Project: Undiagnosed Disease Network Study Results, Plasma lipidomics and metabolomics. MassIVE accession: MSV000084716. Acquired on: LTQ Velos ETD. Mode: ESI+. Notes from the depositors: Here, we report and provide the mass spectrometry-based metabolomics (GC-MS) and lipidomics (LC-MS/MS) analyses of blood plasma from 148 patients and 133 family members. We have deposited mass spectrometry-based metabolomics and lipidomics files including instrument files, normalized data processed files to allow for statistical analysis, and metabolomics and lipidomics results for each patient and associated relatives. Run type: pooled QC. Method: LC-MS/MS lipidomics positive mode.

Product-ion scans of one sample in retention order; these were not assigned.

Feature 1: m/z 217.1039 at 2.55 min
Peak;ProductMz;RelativeIntensity
1;85.1078;8
2;101.0155;6
3;110.9086;7
4;119.0252;5
5;121.0429;8
6;123.0958;4
7;130.0119;5
8;135.0825;19
9;138.1682;5
10;143.1890;9
11;149.0487;7
12;155.0611;17
13;157.1610;61
14;158.0461;24
15;159.1070;6
16;161.0659;14
17;173.0613;69
18;174.1288;13
19;175.0988;12
20;176.0145;10
21;185.1190;11
22;189.0829;16
23;198.1464;16
24;199.0852;100
25;200.2542;4

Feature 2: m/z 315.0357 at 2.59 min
Peak;ProductMz;RelativeIntensity
1;169.0828;3
2;182.0036;4
3;183.0917;5
4;187.0616;15
5;218.9398;6
6;227.1418;5
7;233.0633;20
8;254.2656;4
9;255.1133;15
10;269.2546;8
11;271.1359;8
12;283.0200;100
13;287.1358;28
14;296.1978;5
15;297.2237;77
16;298.2217;13

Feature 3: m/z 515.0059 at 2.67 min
Peak;ProductMz;RelativeIntensity
1;104.9918;33
2;186.9949;100
3;268.9979;50

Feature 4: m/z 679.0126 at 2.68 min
Peak;ProductMz;RelativeIntensity
1;104.9918;12
2;186.9950;49
3;268.9978;100

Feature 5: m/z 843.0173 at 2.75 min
Peak;ProductMz;RelativeIntensity
1;514.9958;28
2;597.0093;7
3;678.9835;100
4;760.9647;44

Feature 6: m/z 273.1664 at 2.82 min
Peak;ProductMz;RelativeIntensity
1;128.1288;8
2;133.0320;57
3;147.0614;3
4;159.0587;4
5;169.0533;3
6;177.1888;4
7;191.0328;34
8;197.2046;5
9;198.1477;10
10;205.0529;4
11;213.1870;10
12;215.1566;4
13;217.1837;5
14;227.2500;52
15;228.1038;4
16;229.2350;6
17;241.1965;9
18;245.1957;4
19;254.0977;9
20;255.2093;100
21;256.1860;20

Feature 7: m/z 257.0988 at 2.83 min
Peak;ProductMz;RelativeIntensity
1;117.0763;3
2;131.0490;1
3;131.0852;4
4;159.0801;24
5;175.0336;3
6;257.0987;100

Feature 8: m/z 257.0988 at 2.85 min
Peak;ProductMz;RelativeIntensity
1;111.0854;4
2;117.0943;4
3;131.0362;3
4;159.0137;100
5;159.8415;5
6;175.0994;6
7;183.1190;4
8;197.0997;7
9;211.2245;12
10;239.1321;24
11;240.2079;7

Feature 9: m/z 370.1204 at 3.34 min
Peak;ProductMz;RelativeIntensity
1;123.1219;8
2;135.0263;23
3;147.1030;13
4;149.1354;15
5;155.9872;7
6;157.0535;7
7;161.1570;17
8;175.2141;13
9;189.2327;18
10;203.1833;15
11;205.2019;7
12;215.1468;14
13;217.1566;8
14;219.1293;7
15;229.1741;8
16;233.2053;15
17;234.1944;7
18;243.3019;32
19;247.2588;12
20;257.2992;18
21;258.2482;7
22;273.2695;12
23;285.2579;6
24;287.3148;19
25;289.2232;17
26;294.2290;12
27;310.1810;8
28;311.1701;8
29;312.3162;7
30;322.1621;100
31;323.2502;11
32;324.3344;7
33;325.2697;11
34;338.1401;45
35;352.1688;42
36;353.2264;36

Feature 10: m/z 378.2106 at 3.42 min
Peak;ProductMz;RelativeIntensity
1;85.1095;7
2;97.0661;40
3;99.0301;31
4;101.0473;18
5;110.9812;21
6;112.9548;24
7;115.0984;22
8;121.0437;7
9;123.0191;27
10;124.0843;11
11;124.9716;10
12;136.9987;8
13;139.1206;8
14;141.0807;21
15;157.0511;22
16;169.1036;9
17;171.0641;8
18;183.1122;9
19;187.0108;7
20;197.1181;6
21;230.1982;7
22;248.1713;14
23;254.1718;6
24;315.1711;11
25;318.1531;17
26;319.3164;11
27;325.2296;6
28;332.2465;6
29;333.2585;12
30;334.1120;7
31;337.1297;6
32;342.2947;8
33;343.1152;32
34;359.3529;7
35;360.2354;100
36;361.1719;78

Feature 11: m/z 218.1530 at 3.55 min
Peak;ProductMz;RelativeIntensity
1;91.0972;6
2;94.0605;7
3;104.9879;12
4;134.1378;13
5;136.0706;8
6;145.0899;19
7;154.9863;9
8;157.1601;17
9;158.0553;43
10;159.1004;60
11;160.0908;20
12;162.0623;15
13;169.1749;24
14;171.1584;19
15;172.1352;9
16;175.1877;9
17;177.0525;29
18;183.1023;19
19;187.1906;11
20;187.8783;32
21;190.1859;24
22;198.0205;7
23;200.1591;97
24;201.0800;100
25;201.8468;19

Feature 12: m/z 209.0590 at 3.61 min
Peak;ProductMz;RelativeIntensity
1;109.0584;5
2;113.0551;10
3;121.1054;3
4;123.0771;8
5;125.1430;5
6;133.0893;7
7;135.1787;8
8;149.1135;18
9;151.1193;10
10;153.1088;6
11;163.1986;18
12;165.2025;7
13;167.0717;36
14;173.1156;7
15;177.1706;5
16;181.1110;14
17;190.1987;5
18;191.1245;100
19;192.1201;7

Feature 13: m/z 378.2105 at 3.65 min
Peak;ProductMz;RelativeIntensity
1;95.0332;15
2;97.1033;19
3;99.0125;30
4;101.1164;17
5;109.0050;11
6;111.0586;18
7;113.0417;13
8;115.0550;44
9;123.0745;38
10;125.1184;10
11;131.0772;14
12;137.1403;16
13;139.0364;17
14;141.1829;21
15;142.0328;20
16;151.1010;8
17;157.0285;27
18;171.1152;16
19;242.9621;12
20;248.1215;28
21;290.2110;9
22;301.1269;11
23;303.1604;10
24;314.1785;9
25;315.1398;17
26;317.1317;12
27;318.1165;19
28;321.1779;10
29;322.2318;15
30;324.3192;9
31;333.3062;19
32;336.2892;14
33;342.7317;17
34;346.3324;85
35;360.2578;100
36;361.1934;67

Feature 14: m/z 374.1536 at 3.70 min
Peak;ProductMz;RelativeIntensity
1;148.0502;3
2;176.0815;53
3;177.0852;11
4;374.1546;100

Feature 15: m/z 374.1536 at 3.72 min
Peak;ProductMz;RelativeIntensity
1;109.0365;4
2;148.0613;8
3;149.0083;3
4;153.0575;3
5;155.0346;3
6;169.1089;5
7;171.0426;5
8;175.9965;77
9;177.0338;18
10;195.1261;2
11;238.1235;7
12;290.3240;2
13;297.1573;13
14;311.2259;9
15;313.6630;5
16;314.3829;4
17;329.2407;7
18;332.3137;3
19;338.2933;7
20;339.2522;18
21;355.2146;8
22;356.2199;24
23;357.1656;82
24;374.1550;100

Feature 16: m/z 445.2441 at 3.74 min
Peak;ProductMz;RelativeIntensity
1;159.1163;4
2;253.1945;33
3;271.2050;100
4;313.1647;4
5;399.2918;4
6;409.2747;3
7;427.2861;4

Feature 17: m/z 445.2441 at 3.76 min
Peak;ProductMz;RelativeIntensity
1;197.0519;4
2;253.2236;11
3;271.1541;100
4;285.2910;6
5;313.2527;5
6;357.1339;3
7;385.2087;6
8;387.3000;6
9;399.2749;19
10;401.1501;5
11;409.2851;13
12;427.2303;50
13;428.2833;25
14;429.1268;16

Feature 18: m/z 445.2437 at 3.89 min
Peak;ProductMz;RelativeIntensity
1;90.9111;4
2;108.9362;5
3;123.0415;9
4;133.0866;7
5;151.1077;4
6;159.1141;5
7;181.0830;9
8;183.0610;6
9;184.1326;4
10;193.1230;5
11;197.0795;6
12;223.0920;4
13;226.8663;5
14;249.1523;4
15;253.1942;34
16;271.2051;100
17;308.9489;4
18;313.1600;20
19;316.1819;9
20;333.4072;4
21;347.0800;4
22;405.4691;4
23;409.3005;6
24;427.3263;7
25;443.3501;4

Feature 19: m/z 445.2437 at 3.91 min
Peak;ProductMz;RelativeIntensity
1;223.0797;5
2;227.0854;3
3;237.0889;4
4;253.2159;6
5;255.1282;4
6;269.1369;3
7;271.1723;44
8;285.1925;4
9;297.1389;5
10;311.2518;4
11;313.1727;8
12;315.2989;6
13;357.2208;9
14;369.2333;3
15;383.2425;5
16;385.2391;14
17;387.1567;10
18;391.3350;4
19;399.3087;11
20;409.3150;13
21;410.3491;5
22;413.0230;4
23;427.2288;77
24;428.2939;100
25;429.1679;29
26;436.7187;10

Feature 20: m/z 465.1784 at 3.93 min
Peak;ProductMz;RelativeIntensity
1;331.1513;4
2;377.0920;3
3;387.1735;65
4;409.1221;40
5;433.1502;100
6;447.3623;6

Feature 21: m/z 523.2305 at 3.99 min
Peak;ProductMz;RelativeIntensity
1;293.2847;3
2;333.2916;4
3;337.1557;4
4;347.2772;3
5;349.3286;4
6;351.2094;4
7;353.2320;3
8;363.2373;4
9;365.3019;6
10;367.2173;5
11;377.3065;7
12;391.3504;4
13;393.2023;10
14;403.2769;6
15;405.2699;4
16;409.2542;7
17;425.1938;9
18;433.1754;7
19;435.2032;12
20;445.2646;5
21;449.3015;6
22;461.3764;5
23;463.2788;27
24;464.5549;10
25;465.2208;100
26;472.4012;3
27;477.3657;4
28;479.3932;12
29;481.2568;4
30;487.3792;16
31;493.1992;3
32;504.5849;39
33;505.3556;51
34;506.2341;11
35;514.5026;5

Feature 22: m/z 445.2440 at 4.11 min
Peak;ProductMz;RelativeIntensity
1;179.0891;4
2;198.0373;5
3;211.0365;4
4;225.2006;6
5;239.0041;7
6;253.1828;6
7;255.1601;5
8;266.8720;5
9;271.1750;11
10;277.0556;8
11;283.2559;5
12;298.9935;11
13;311.3164;7
14;313.2202;10
15;314.9468;9
16;325.2192;9
17;329.2046;6
18;341.1053;8
19;347.1400;7
20;357.0913;14
21;369.2458;8
22;371.3861;6
23;382.2738;10
24;384.3047;8
25;385.2149;24
26;387.1736;18
27;399.3978;12
28;400.4238;5
29;401.3099;6
30;409.2735;37
31;410.2754;8
32;426.3543;12
33;427.2547;100
34;428.2346;77
35;429.1011;50
36;436.7133;11

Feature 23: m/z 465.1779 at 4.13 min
Peak;ProductMz;RelativeIntensity
1;331.1375;5
2;377.0747;3
3;387.1689;64
4;409.1214;38
5;433.1528;100

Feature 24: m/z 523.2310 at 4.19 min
Peak;ProductMz;RelativeIntensity
1;251.2792;4
2;265.3004;4
3;279.1159;4
4;295.1493;3
5;309.1479;3
6;339.2829;3
7;377.2185;6
8;385.4124;3
9;393.1731;6
10;419.0323;4
11;422.3141;3
12;425.1957;6
13;433.3330;5
14;435.2760;7
15;447.0352;6
16;449.1608;4
17;460.4687;4
18;462.3673;4
19;463.1571;24
20;464.2444;4
21;465.1698;100
22;477.2833;6
23;479.1153;7
24;481.5267;4
25;485.0641;4
26;487.3148;9
27;503.8631;6
28;505.3417;33
29;506.1519;4
30;514.1434;4

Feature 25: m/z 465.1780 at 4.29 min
Peak;ProductMz;RelativeIntensity
1;331.1964;5
2;377.1572;3
3;387.2423;63
4;409.1820;36
5;433.2193;100

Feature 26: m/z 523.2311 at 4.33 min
Peak;ProductMz;RelativeIntensity
1;463.3229;11
2;465.2081;100
3;505.5005;14

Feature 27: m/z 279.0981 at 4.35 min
Peak;ProductMz;RelativeIntensity
1;121.0360;3
2;123.0326;6
3;135.1374;3
4;137.0550;5
5;148.9982;26
6;151.1513;10
7;161.1169;5
8;163.0132;5
9;167.0475;7
10;169.1579;4
11;177.1095;4
12;189.1473;3
13;191.1609;6
14;203.0818;4
15;205.0632;100
16;209.1910;3
17;215.0386;3
18;219.2462;16
19;221.0838;14
20;223.2261;3
21;233.2019;15
22;235.0131;3
23;237.2285;7
24;243.1460;24
25;247.2770;5
26;251.1924;7
27;261.1867;91
28;262.2041;5
29;279.0978;5

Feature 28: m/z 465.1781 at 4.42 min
Peak;ProductMz;RelativeIntensity
1;331.1199;5
2;387.1957;65
3;409.1106;23
4;433.1193;100

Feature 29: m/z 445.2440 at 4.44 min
Peak;ProductMz;RelativeIntensity
1;107.1451;5
2;183.0471;11
3;213.1906;7
4;227.0286;8
5;237.1671;10
6;253.0910;5
7;255.0740;8
8;269.1376;6
9;271.2444;7
10;277.2415;6
11;283.2523;9
12;297.1987;15
13;313.1808;24
14;315.2319;7
15;325.2568;7
16;329.2231;7
17;331.1978;10
18;341.0873;11
19;347.2125;8
20;369.3327;9
21;382.2407;8
22;385.2565;22
23;387.2520;23
24;389.2636;6
25;399.3580;13
26;400.2682;7
27;401.0943;5
28;403.6640;6
29;409.2317;23
30;410.3150;14
31;417.3748;8
32;426.2910;11
33;427.2986;100
34;428.2724;36
35;429.1656;37
36;436.8454;7

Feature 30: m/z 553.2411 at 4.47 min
Peak;ProductMz;RelativeIntensity
1;125.8757;4
2;137.0587;4
3;168.9502;3
4;182.9808;4
5;203.1241;3
6;209.0786;6
7;227.0891;4
8;237.1096;6
9;239.2345;4
10;251.1275;4
11;254.0062;4
12;266.1009;3
13;297.3102;4
14;326.0560;4
15;331.9044;4
16;369.1812;14
17;439.1259;34
18;450.3849;3
19;495.1899;100

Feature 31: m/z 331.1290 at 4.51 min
Peak;ProductMz;RelativeIntensity
1;83.0072;9
2;101.0207;4
3;174.9659;69
4;180.9554;6
5;227.0132;9
6;231.0349;40
7;275.0687;100
8;313.1918;9

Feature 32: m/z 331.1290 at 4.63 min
Peak;ProductMz;RelativeIntensity
1;83.1041;8
2;101.0605;4
3;174.9789;66
4;180.9402;6
5;227.0370;8
6;231.0334;35
7;270.9330;4
8;275.0583;100
9;313.2730;13

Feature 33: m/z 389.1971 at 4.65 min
Peak;ProductMz;RelativeIntensity
1;331.1293;4
2;332.1329;29
3;333.1352;100
4;389.1972;30

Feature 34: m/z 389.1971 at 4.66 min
Peak;ProductMz;RelativeIntensity
1;329.0766;4
2;331.1405;5
3;332.1447;35
4;333.1451;100
5;371.1648;10
6;372.2522;6

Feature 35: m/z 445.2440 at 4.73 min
Peak;ProductMz;RelativeIntensity
1;139.1535;4
2;151.1800;4
3;195.0620;6
4;225.1829;4
5;255.1984;5
6;257.1849;4
7;265.0839;4
8;275.2819;4
9;282.8113;4
10;299.3331;5
11;313.2370;14
12;325.2436;5
13;331.2928;4
14;333.1836;7
15;341.3084;7
16;347.2279;7
17;357.3406;6
18;361.0615;3
19;368.3165;4
20;371.0894;10
21;385.2425;17
22;387.3627;12
23;392.2514;5
24;399.4299;12
25;400.3593;6
26;401.2509;6
27;408.2063;3
28;409.3475;23
29;410.3225;7
30;411.4246;6
31;413.4026;6
32;417.1792;4
33;427.3229;100
34;428.3051;28
35;429.1838;30
36;436.8484;17

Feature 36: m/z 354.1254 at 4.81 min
Peak;ProductMz;RelativeIntensity
1;103.0473;13
2;121.0992;8
3;123.0777;12
4;137.1013;11
5;152.9930;7
6;163.0641;8
7;164.0870;8
8;165.0624;12
9;168.9631;13
10;175.0561;13
11;178.0155;9
12;181.1132;10
13;209.1531;14
14;210.0931;27
15;211.1090;8
16;223.1526;9
17;253.2744;7
18;261.2310;8
19;265.0707;36
20;266.1928;8
21;278.1428;7
22;279.2296;10
23;293.1491;25
24;294.0422;24
25;295.2026;20
26;296.1940;11
27;307.2183;16
28;308.1908;13
29;309.2654;13
30;313.2940;8
31;317.2410;8
32;318.1427;7
33;322.1576;22
34;335.2478;100
35;336.1856;82
36;337.1846;35

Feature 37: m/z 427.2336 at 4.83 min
Peak;ProductMz;RelativeIntensity
1;101.0588;33
2;111.0428;37
3;113.0593;31
4;115.8498;31
5;123.0413;90
6;123.0812;34
7;129.0536;50
8;137.0574;40
9;163.0718;27
10;179.1045;47
11;180.9006;28
12;181.0836;90
13;183.0620;95
14;193.9852;28
15;209.0783;79
16;218.9349;30
17;223.0952;61
18;237.1070;36
19;239.0888;44
20;255.1189;59
21;267.1189;52
22;275.7934;25
23;295.1509;100
24;339.1747;57
25;341.2821;26
26;367.2039;40
27;409.3030;49

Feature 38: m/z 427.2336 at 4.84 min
Peak;ProductMz;RelativeIntensity
1;128.9315;14
2;179.1348;5
3;184.9987;13
4;195.0342;6
5;203.0485;8
6;209.0674;8
7;239.1476;6
8;253.1421;6
9;255.1272;8
10;267.1449;7
11;269.1186;45
12;281.0623;9
13;287.2423;9
14;294.9230;16
15;297.1729;22
16;309.2366;13
17;313.0102;7
18;315.1802;26
19;323.1607;5
20;325.2942;8
21;334.2688;6
22;339.0777;13
23;340.8321;6
24;353.1612;12
25;365.2669;6
26;367.1124;37
27;368.3266;6
28;369.1804;10
29;370.2440;6
30;381.2862;13
31;382.9435;8
32;391.1948;13
33;395.1816;5
34;408.0991;9
35;409.2116;100
36;410.1601;31

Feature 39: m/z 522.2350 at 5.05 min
Peak;ProductMz;RelativeIntensity
1;123.1034;8
2;137.0937;4
3;138.9521;4
4;167.0942;4
5;179.0979;4
6;237.1831;5
7;245.2185;4
8;264.3181;4
9;280.3278;6
10;283.1284;6
11;347.2365;7
12;377.3562;6
13;392.3568;6
14;410.2626;3
15;422.1254;25
16;433.6685;4
17;445.4733;4
18;447.7488;4
19;449.0984;98
20;459.0745;6
21;460.3839;5
22;461.6980;4
23;462.3202;14
24;463.2486;9
25;464.3493;10
26;466.2832;12
27;476.5750;5
28;477.3851;6
29;478.3271;4
30;486.5201;11
31;487.3943;9
32;502.5803;6
33;503.5551;100
34;504.4559;86
35;505.3333;55
36;513.4573;10

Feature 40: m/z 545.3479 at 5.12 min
Peak;ProductMz;RelativeIntensity
1;267.0636;13
2;269.1631;7
3;322.1297;14
4;323.1469;10
5;341.1757;9
6;344.3453;19
7;345.2660;12
8;355.2217;8
9;357.1932;11
10;369.2296;9
11;371.2415;9
12;383.2638;10
13;387.3723;7
14;397.2237;8
15;415.3023;8
16;445.1860;8
17;447.1854;13
18;457.2812;11
19;466.0212;9
20;469.3083;10
21;471.3568;10
22;477.7753;13
23;478.3838;17
24;485.1650;35
25;486.2031;15
26;487.3019;38
27;489.2462;15
28;499.3473;7
29;501.3820;10
30;503.0247;7
31;509.3582;15
32;510.3464;20
33;527.2203;94
34;528.3380;32
35;536.2647;100
36;536.9238;40
